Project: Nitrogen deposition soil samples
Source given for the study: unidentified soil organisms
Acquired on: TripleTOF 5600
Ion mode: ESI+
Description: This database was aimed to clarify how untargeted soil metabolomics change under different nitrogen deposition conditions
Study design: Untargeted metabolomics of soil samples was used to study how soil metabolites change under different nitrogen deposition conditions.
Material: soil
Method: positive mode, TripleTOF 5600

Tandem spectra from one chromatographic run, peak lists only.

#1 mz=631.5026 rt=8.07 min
mz,intensity
596.4202,7
578.4414,7
355.0732,23
336.3282,100
333.2507,14
333.2282,11
319.3080,16
319.2070,16
305.2379,21
278.2455,5
262.2308,5
170.1563,16
163.1459,8
161.1324,4
153.0403,15
133.0661,37
100.1142,3
95.0836,21
95.0478,6
89.0601,6

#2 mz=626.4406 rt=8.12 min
mz,intensity
626.4454,26
373.2888,15
373.1660,5
349.2881,5
348.3016,74
331.1596,5
313.1454,9
310.1707,9
294.2463,18
279.2409,19
265.1239,8
254.2444,100
219.2136,27
184.1707,7
181.0842,31
163.0818,7
163.0714,29
151.1102,6
147.0796,34
145.1029,6
133.0642,16
121.0642,11
119.0843,8
109.0996,11
107.0454,11
95.0847,15
91.0550,7

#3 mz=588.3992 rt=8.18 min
mz,intensity
588.4075,100
571.3935,16
560.3986,70
553.4449,11
553.3904,11
553.3712,12
514.1676,19
475.3057,39
376.2496,84
358.2352,13
348.2746,15
348.2466,31
335.2765,10
335.2542,60
335.1816,21
335.1276,63
331.2033,15
330.2419,52
311.2629,34
303.2006,20
283.2676,12
279.2284,22
231.1724,14
195.1723,14
190.1243,19
178.1312,9
136.0743,53
86.0943,11

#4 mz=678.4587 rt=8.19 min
mz,intensity
678.4612,100
661.4418,7
625.4539,3
625.4380,2
624.4211,4
601.4167,3
601.3918,7
541.4209,6
541.3855,12
516.3196,4
481.3591,10
439.3705,6
439.3406,6
435.3237,3
425.3456,6
425.2957,5
421.3557,25
353.3058,2
352.3484,2
336.3008,8
335.3006,2
326.2980,6
311.2514,3
243.1045,3
215.1814,3
151.1088,2
133.0896,4
109.1024,6

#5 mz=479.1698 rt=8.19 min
mz,intensity
461.3763,9
461.1367,26
444.3971,26
437.1705,26
426.3483,34
327.1022,30
325.2923,22
299.2758,28
285.0883,24
255.1748,20
254.2528,7
240.2369,13
233.0991,13
231.0826,100
205.0715,35
205.0577,6
181.0829,50
165.0721,82
163.0585,5
147.0808,20
139.0588,65
134.0715,19
133.0977,5
107.0465,26
89.0642,19
81.0714,22

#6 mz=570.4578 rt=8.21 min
mz,intensity
570.4504,100
553.4257,25
552.4824,4
371.2272,89
327.1997,9
291.2739,17
290.2719,19
283.1702,4
243.2514,6
242.2461,10
227.2121,4
221.1334,9
177.1098,22
133.0850,43
111.0799,3
89.0602,42
45.0359,6

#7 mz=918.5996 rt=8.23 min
mz,intensity
918.5861,38
883.6105,18
802.0054,9
723.6240,17
702.9442,22
603.9031,46
595.3709,20
455.3170,13
405.7683,8
397.2682,49
199.1335,100
181.1255,8
153.1244,5
121.1011,7

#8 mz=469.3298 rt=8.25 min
mz,intensity
433.3736,36
314.2852,23
240.2360,100
205.1214,6
205.0607,19
95.0829,4
81.0708,19

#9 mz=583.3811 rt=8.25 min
mz,intensity
583.3815,38
548.3913,4
311.2614,13
304.2591,6
304.2271,6
303.2498,64
302.2520,16
263.2302,6
254.2505,15
245.2210,12
219.1759,100
145.1014,13
139.1151,7
123.1249,6
121.1031,13
119.0934,16
109.1030,7
95.0873,9
81.0715,8

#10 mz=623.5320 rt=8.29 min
mz,intensity
345.1525,3
344.2764,100
326.2684,43
300.2909,18
292.2248,15
282.2795,6
280.2650,17
263.2322,6
251.2367,4
245.2202,4
170.1137,5
169.1289,3
155.1038,4
137.1336,4
135.1140,4
125.0945,5
121.1029,4
109.0997,7
81.0712,5
76.0402,9
67.0553,3

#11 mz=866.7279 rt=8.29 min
mz,intensity
831.5705,3
813.5743,7
727.0966,37
587.9720,31
587.4700,57
587.4059,11
586.9781,6
569.4702,11
448.3595,17
447.8475,100
446.8531,10
338.1896,15
337.1904,73
336.1796,21
308.2177,6
307.7232,10
307.2209,21
279.2586,4
263.2296,8
207.1117,3
184.0693,3
178.1720,5

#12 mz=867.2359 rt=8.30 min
mz,intensity
727.5883,6
588.4719,15
588.3768,9
587.9874,7
587.9681,32
587.4747,36
448.8508,22
448.3511,42
448.2934,5
447.8492,43
339.1828,24
338.2026,4
338.1844,20
337.1896,100
336.1788,25
308.2289,8
280.2709,14
212.0477,12
178.1687,6
173.1375,3
170.1554,5
148.1224,4
138.1389,4
